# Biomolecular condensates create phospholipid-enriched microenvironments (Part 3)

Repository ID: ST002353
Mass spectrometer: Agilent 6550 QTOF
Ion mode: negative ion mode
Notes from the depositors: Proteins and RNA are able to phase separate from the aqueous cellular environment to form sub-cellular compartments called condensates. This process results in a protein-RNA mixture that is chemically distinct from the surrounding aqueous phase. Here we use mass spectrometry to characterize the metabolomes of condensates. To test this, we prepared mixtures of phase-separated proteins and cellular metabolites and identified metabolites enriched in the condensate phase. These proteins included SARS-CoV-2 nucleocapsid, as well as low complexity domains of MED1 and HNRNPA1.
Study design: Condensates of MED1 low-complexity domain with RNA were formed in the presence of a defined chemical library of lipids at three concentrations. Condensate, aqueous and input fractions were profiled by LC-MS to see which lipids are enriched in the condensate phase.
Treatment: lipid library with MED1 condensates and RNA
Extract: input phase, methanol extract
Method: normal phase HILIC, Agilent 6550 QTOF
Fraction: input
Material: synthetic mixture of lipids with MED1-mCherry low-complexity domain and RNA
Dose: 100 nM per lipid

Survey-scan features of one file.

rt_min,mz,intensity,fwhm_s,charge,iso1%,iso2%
9.16,269.000,9.9e3,7,-,-,-
9.16,182.017,8.4e3,23,-,-,-
9.16,894.960,8.2e3,7,-,-,-
9.16,218.946,7.4e3,12,-,-,-
9.16,260.013,6.5e3,7,-,-,-
9.18,454.000,2.9e4,22,-,-,-
9.18,338.010,1.7e4,23,-,-,-
9.18,333.031,1.7e4,19,-,-,-
9.18,352.048,1.4e4,24,-,-,-
9.18,546.953,1.2e4,12,-,-,-
9.18,299.012,8.3e3,25,-,-,-
9.18,258.016,7.4e3,11,-,-,-
9.20,173.957,3.2e4,57,-,-,-
9.20,325.182,2.4e4,50,-,-,-
9.20,419.036,2.0e4,17,-,-,-
9.20,157.005,1.9e4,9,-,-,-
9.20,317.034,1.9e4,11,-,-,-
9.20,346.006,1.4e4,26,-,-,-
9.20,288.950,1.4e4,45,-,-,-
9.20,892.961,1.4e4,11,-,-,-
9.20,413.022,1.3e4,28,-,-,-
9.20,393.015,1.2e4,34,-,-,-
9.20,103.004,1.0e4,53,-,-,-
9.20,358.055,9.6e3,17,-,-,-
9.20,257.139,9.4e3,52,-,-,-
9.20,219.081,8.2e3,5,-,-,-
9.20,632.066,8.1e3,9,-,-,-
9.20,341.096,7.3e3,5,-,-,-
9.21,132.924,4.2e4,169,-,-,-
9.21,186.975,4.1e4,90,-,-,-
9.21,247.057,3.0e4,12,-,-,-
9.21,253.144,2.1e4,68,-,-,-
9.21,275.165,1.9e4,69,-,-,-
9.21,176.056,1.8e4,28,-,-,-
9.21,281.103,1.4e4,55,-,-,-
9.21,247.170,1.3e4,55,-,-,-
9.21,238.984,1.1e4,11,-,-,-
9.21,349.917,1.1e4,4,-,-,-
9.21,268.014,9.0e3,25,-,-,-
9.21,295.889,9.0e3,5,-,-,-
